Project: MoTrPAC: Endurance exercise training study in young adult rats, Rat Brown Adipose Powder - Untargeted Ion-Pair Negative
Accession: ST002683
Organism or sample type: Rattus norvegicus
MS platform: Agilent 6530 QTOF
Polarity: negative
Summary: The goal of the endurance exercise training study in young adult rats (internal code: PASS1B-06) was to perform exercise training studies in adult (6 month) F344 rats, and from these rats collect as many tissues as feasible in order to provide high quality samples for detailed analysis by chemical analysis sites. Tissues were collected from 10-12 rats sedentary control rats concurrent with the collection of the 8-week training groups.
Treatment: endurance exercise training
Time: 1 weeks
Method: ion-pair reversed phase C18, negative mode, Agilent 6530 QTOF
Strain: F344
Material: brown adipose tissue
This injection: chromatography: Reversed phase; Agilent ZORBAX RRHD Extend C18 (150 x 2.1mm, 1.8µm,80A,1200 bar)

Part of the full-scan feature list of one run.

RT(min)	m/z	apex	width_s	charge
14.41	1056.002	2.9e3	34	-
14.41	957.997	2.7e3	27	-
14.41	995.987	2.7e3	8	-
14.41	988.002	2.6e3	36	-
14.41	563.283	2.2e3	4	-
14.41	939.992	2.2e3	18	-
14.41	911.993	2.0e3	37	-
14.42	309.142	6.3e3	11	-
14.42	638.041	4.2e3	10	-
14.42	277.136	4.1e3	11	-
14.42	328.185	3.4e3	42	-
14.42	1170.014	3.1e3	33	-
14.42	1122.011	3.0e3	32	-
14.42	1188.016	2.9e3	46	-
14.42	1016.008	2.7e3	12	-
14.42	933.995	2.5e3	27	-
14.42	967.990	2.3e3	18	-
14.42	942.000	2.3e3	27	1
14.42	390.295	2.2e3	34	-
14.42	586.306	2.2e3	10	-
14.44	948.238	9.9e3	7	1
14.44	339.171	6.2e3	5	-
14.44	503.297	5.6e3	4	-
14.44	379.142	4.5e3	9	-
14.44	1061.995	3.2e3	19	-
14.44	543.346	3.2e3	6	-
14.44	1084.006	3.2e3	34	-
14.44	1058.001	3.1e3	25	-
14.44	1112.013	3.0e3	37	-
14.44	1154.008	2.9e3	32	-
14.44	966.003	2.8e3	35	-
14.44	1196.009	2.8e3	18	-
14.44	993.992	2.7e3	8	-
14.44	797.173	2.6e3	5	-
14.44	777.405	2.5e3	4	-
14.44	648.312	2.2e3	5	-
14.46	891.965	8.9e3	10	1
14.46	503.362	8.8e3	6	1
14.46	354.211	6.2e3	8	1
14.46	542.252	5.9e3	4	1
14.46	872.194	5.5e3	6	1
14.46	702.246	5.2e3	7	-
14.46	251.192	4.4e3	6	-
14.46	755.425	4.2e3	4	-
14.46	595.290	4.0e3	6	1
14.46	365.220	3.8e3	4	-
14.46	1104.010	3.5e3	33	-
14.46	1096.009	3.2e3	23	-
14.46	1150.012	3.1e3	31	-
14.46	970.219	3.1e3	8	1
14.46	712.198	2.7e3	6	-
14.46	1005.998	2.5e3	17	-
14.46	948.989	2.2e3	32	-
14.47	976.944	7.2e3	10	-
14.47	617.272	6.6e3	6	1
14.47	983.967	6.2e3	29	-
14.47	787.220	6.1e3	9	1
14.47	1061.921	5.8e3	4	-
14.47	957.167	4.9e3	8	-
14.47	1042.141	4.7e3	8	1
14.47	1146.888	4.4e3	10	-
14.47	383.197	4.2e3	5	-
14.47	1127.117	3.2e3	8	1
14.47	1023.999	3.0e3	33	-
14.47	943.997	2.6e3	33	1
14.47	495.283	2.0e3	9	-
14.49	927.997	2.6e3	31	-
14.51	794.930	3.1e3	5	-
14.51	472.324	3.1e3	5	-
14.51	265.140	3.0e3	4	-
14.51	981.993	2.8e3	32	-
14.51	62.987	2.2e3	13	-
14.52	389.293	5.9e3	37	-
14.52	471.250	2.8e3	9	-
14.52	937.992	2.1e3	12	-
14.52	427.222	2.0e3	5	-
14.54	388.232	7.6e3	5	-
14.54	280.154	6.2e3	9	-
14.54	1066.277	3.9e3	7	-
14.54	494.283	3.8e3	12	-
14.54	494.312	3.8e3	31	1
14.54	291.187	3.7e3	6	-
14.54	1166.657	3.7e3	8	-
14.54	498.325	2.7e3	5	-
14.54	619.054	2.2e3	8	-
14.54	1022.001	2.1e3	11	-
14.56	564.294	9.1e3	6	-
14.56	581.313	5.3e3	6	-
14.56	992.001	2.7e3	38	-
14.56	1015.998	2.6e3	11	-
14.56	402.282	2.5e3	43	-
14.56	975.262	2.5e3	11	-
14.56	998.257	2.3e3	8	-
14.56	501.302	2.1e3	5	-
14.57	1160.936	2.3e3	8	-
14.59	683.236	5.5e3	6	-
14.59	283.229	4.2e3	6	-
14.59	489.351	4.1e3	16	1
14.59	573.361	3.8e3	6	-
14.59	1160.912	3.6e3	11	-
